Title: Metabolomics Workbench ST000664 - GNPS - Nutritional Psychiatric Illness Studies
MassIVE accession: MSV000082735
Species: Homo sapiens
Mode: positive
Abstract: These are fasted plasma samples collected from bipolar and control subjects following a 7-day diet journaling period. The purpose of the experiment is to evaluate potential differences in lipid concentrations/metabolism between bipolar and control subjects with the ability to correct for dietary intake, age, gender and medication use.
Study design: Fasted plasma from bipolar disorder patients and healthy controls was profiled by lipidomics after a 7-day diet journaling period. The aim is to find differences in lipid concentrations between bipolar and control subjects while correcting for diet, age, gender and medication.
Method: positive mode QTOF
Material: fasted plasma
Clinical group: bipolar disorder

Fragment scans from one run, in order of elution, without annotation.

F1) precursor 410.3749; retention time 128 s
strong (>30%): 410.375 59.063
medium (5-30%): 393.225 149.023
weak (<5%): 352.320 279.154 254.226

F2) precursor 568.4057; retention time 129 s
strong (>30%): 510.355
medium (5-30%): 568.409 492.345 374.302 184.073

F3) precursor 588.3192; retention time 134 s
strong (>30%): 588.319
medium (5-30%): 433.153 100.113
weak (<5%): 571.482 571.439 571.286 532.254 468.156 377.090 281.243

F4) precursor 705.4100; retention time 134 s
strong (>30%): 705.409 511.197 217.017
medium (5-30%): 511.356 455.131
weak (<5%): 449.000 59.063

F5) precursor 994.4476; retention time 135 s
strong (>30%): 994.451 506.243 489.216 433.153
medium (5-30%): 977.425 921.379 865.298 377.090
weak (<5%): 921.343

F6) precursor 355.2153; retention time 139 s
strong (>30%): 295.194
medium (5-30%): 355.215 313.204

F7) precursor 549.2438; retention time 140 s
strong (>30%): 489.221
medium (5-30%): 532.270 507.227 293.003 250.997 232.980
weak (<5%): 489.324 397.198 377.084

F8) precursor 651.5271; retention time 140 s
strong (>30%): 651.526
medium (5-30%): 184.071 59.063
weak (<5%): 649.440 607.420 607.387 593.457 457.337 395.218 395.067

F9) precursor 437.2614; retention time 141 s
strong (>30%): 377.197
medium (5-30%): 395.210 313.209 295.192 59.063

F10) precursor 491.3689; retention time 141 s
strong (>30%): 491.368
medium (5-30%): 435.169 275.199 239.164 211.133 195.033
weak (<5%): 435.234 433.261 379.164 297.141

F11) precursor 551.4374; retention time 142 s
strong (>30%): 551.438 295.193
medium (5-30%): 491.223 313.204 59.063
weak (<5%): 533.455 490.218

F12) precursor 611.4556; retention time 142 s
strong (>30%): 594.482 576.470 551.435 313.206 295.195
medium (5-30%): 611.448 558.452 404.355 355.225 280.233

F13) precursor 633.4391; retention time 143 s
strong (>30%): 633.445 573.414
medium (5-30%): 615.421 591.428 377.195
weak (<5%): 195.037 59.064

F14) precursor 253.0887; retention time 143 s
strong (>30%): 195.035 116.968 59.062
medium (5-30%): 253.090
weak (<5%): 134.979

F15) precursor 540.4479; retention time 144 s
strong (>30%): 540.453 523.427 505.424 327.205
medium (5-30%): 487.411 469.389 279.229 245.226 133.086 89.062

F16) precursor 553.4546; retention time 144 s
strong (>30%): 553.456 59.062
medium (5-30%): 512.193 456.126 296.201 195.036
weak (<5%): 493.224 236.976

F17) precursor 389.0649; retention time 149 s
strong (>30%): 195.035
medium (5-30%): 389.062 371.053 116.968

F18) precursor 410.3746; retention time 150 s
strong (>30%): 410.377 149.023
medium (5-30%): 393.255 393.230 279.152 261.146 167.037 115.076 71.087 59.063

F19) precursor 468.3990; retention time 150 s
strong (>30%): 468.401 451.376 433.368 415.360 405.371
medium (5-30%): 397.342 391.356 387.354 283.172 165.164

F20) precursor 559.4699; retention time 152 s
strong (>30%): 559.471
medium (5-30%): 541.465 499.260
weak (<5%): 541.440 524.440 523.461 461.370 333.290 319.270 317.265

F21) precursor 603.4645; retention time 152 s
strong (>30%): 603.464 321.211
medium (5-30%): 339.220

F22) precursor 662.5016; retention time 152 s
strong (>30%): 380.246 321.212
medium (5-30%): 662.498 604.461 603.474 546.344 398.249 379.261 339.221 322.205

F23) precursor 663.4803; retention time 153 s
strong (>30%): 603.465 321.210
medium (5-30%): 381.236 339.222
weak (<5%): 322.214

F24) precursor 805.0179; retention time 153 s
strong (>30%): 805.023
medium (5-30%): 543.367 543.337 513.820 104.110
weak (<5%): 524.395 487.287

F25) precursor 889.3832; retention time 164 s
strong (>30%): 253.088
medium (5-30%): 889.381 695.354 195.037 59.063
weak (<5%): 831.342 659.292

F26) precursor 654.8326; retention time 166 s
strong (>30%): 638.308 637.304 581.242
medium (5-30%): 582.245 525.179 393.086 337.024
weak (<5%): 469.117

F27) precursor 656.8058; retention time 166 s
strong (>30%): 639.309 637.303 583.246
medium (5-30%): 656.808 654.333 640.312 582.244 581.241 527.187 525.179

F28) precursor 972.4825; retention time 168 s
strong (>30%): 637.304
medium (5-30%): 972.477 654.329 581.251
weak (<5%): 525.177

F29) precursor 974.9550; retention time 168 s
strong (>30%): 974.960 659.286 637.299
medium (5-30%): 654.332 583.244 581.249
weak (<5%): 638.290

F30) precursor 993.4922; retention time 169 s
strong (>30%): 696.367 695.355 637.302
medium (5-30%): 993.489 874.426 659.292 654.304 638.339 637.321 581.260

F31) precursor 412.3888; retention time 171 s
strong (>30%): 412.390 59.063
medium (5-30%): 352.042 293.005 232.983 218.021 217.017 100.113
weak (<5%): 395.351 353.267

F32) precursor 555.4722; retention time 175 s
strong (>30%): 555.471
medium (5-30%): 372.100 371.099 356.068 355.071 59.063
weak (<5%): 538.153 520.145 282.053 224.058

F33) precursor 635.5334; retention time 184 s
strong (>30%): 635.535 355.212
medium (5-30%): 373.225 337.200 59.062
weak (<5%): 617.429 555.454 354.194 337.210 195.039

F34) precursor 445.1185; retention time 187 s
strong (>30%): 429.086 341.018 59.062
medium (5-30%): 445.116 324.988 149.046 147.065 73.049 60.067
weak (<5%): 359.035

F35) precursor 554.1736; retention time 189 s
strong (>30%): 554.176 371.102 355.070
medium (5-30%): 430.987 297.082 281.060 281.047 266.995 223.065 207.033

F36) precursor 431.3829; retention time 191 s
strong (>30%): 431.385 237.084 195.036
medium (5-30%): 343.014 244.191 228.192 116.968
weak (<5%): 413.347 181.156 134.976

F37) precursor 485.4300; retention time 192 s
strong (>30%): 485.425 324.229 100.111
medium (5-30%): 468.269 427.391 405.218 324.209 323.244 195.034 59.063

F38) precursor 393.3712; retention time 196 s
strong (>30%): 376.260 352.310 149.024
medium (5-30%): 393.374 376.364 335.163 231.203 217.016 71.091 59.061

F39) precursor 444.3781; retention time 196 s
strong (>30%): 384.249 324.231 310.215
medium (5-30%): 444.373 342.240 328.225 323.228 309.209 100.113 59.062

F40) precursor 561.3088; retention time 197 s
strong (>30%): 561.309 217.018
medium (5-30%): 367.283

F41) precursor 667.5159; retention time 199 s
strong (>30%): 667.520 323.224
medium (5-30%): 607.496 383.245 341.236 309.213
weak (<5%): 473.356 327.219

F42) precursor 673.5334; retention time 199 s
strong (>30%): 673.536 329.242
medium (5-30%): 367.277

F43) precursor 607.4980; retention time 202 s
strong (>30%): 607.497 323.224
medium (5-30%): 549.347 547.247 413.266 367.277 341.237 217.016 59.063
weak (<5%): 262.981

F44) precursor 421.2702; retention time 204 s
strong (>30%): 421.269 169.026
medium (5-30%): 338.970 326.044 298.016 256.998 198.962 113.000
weak (<5%): 403.162

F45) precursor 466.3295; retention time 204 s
strong (>30%): 466.331 449.113
medium (5-30%): 448.375 433.095 406.244 406.227 403.356 345.013 344.027 195.034

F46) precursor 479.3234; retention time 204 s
strong (>30%): 479.326 59.063
weak (<5%): 461.378 419.218 323.223 314.986 309.206 195.043 195.034

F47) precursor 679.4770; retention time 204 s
strong (>30%): 679.468
medium (5-30%): 619.479 619.449 619.423 517.258 443.251 395.073 335.217 335.130 100.115

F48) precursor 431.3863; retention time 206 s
strong (>30%): 431.383 237.081 195.035
medium (5-30%): 116.968
weak (<5%): 341.016 244.243 244.186 228.195 161.039 134.978

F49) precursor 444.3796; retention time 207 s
strong (>30%): 444.379 59.063
weak (<5%): 342.242 324.232 323.224

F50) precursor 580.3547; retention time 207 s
strong (>30%): 195.036
medium (5-30%): 580.357 116.968
weak (<5%): 563.434 544.474

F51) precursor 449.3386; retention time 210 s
strong (>30%): 449.333 59.062
medium (5-30%): 389.242 116.970
weak (<5%): 367.293 195.037 155.004

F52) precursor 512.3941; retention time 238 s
strong (>30%): 495.368 477.352 467.372 449.360 421.366 379.356 327.205
medium (5-30%): 363.330 335.329 323.334

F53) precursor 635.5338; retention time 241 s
strong (>30%): 635.529
medium (5-30%): 597.431 59.062
weak (<5%): 575.398 538.452 376.108 295.208 184.077

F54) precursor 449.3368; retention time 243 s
strong (>30%): 449.339 59.063
medium (5-30%): 195.037
weak (<5%): 417.340

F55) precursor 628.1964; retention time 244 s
strong (>30%): 628.195 371.100 355.070
medium (5-30%): 593.154 445.120 429.091 341.015 281.053 267.001 223.063

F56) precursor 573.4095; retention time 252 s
strong (>30%): 573.406
medium (5-30%): 295.223 195.035 59.064
weak (<5%): 538.409 520.501 520.472 413.268 183.188 182.187

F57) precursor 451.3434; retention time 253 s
strong (>30%): 451.349 59.062
medium (5-30%): 390.976 60.065

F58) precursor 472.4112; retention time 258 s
strong (>30%): 472.405 413.264 412.280 352.268 59.063
medium (5-30%): 414.267 387.190 352.259 351.260
weak (<5%): 411.947

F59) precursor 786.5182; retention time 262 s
strong (>30%): 786.516
medium (5-30%): 184.073 59.063
weak (<5%): 751.559 661.084

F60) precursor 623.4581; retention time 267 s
strong (>30%): 623.454
medium (5-30%): 563.295 59.062
weak (<5%): 605.527 565.397 558.262 528.217 399.136 343.232 195.031
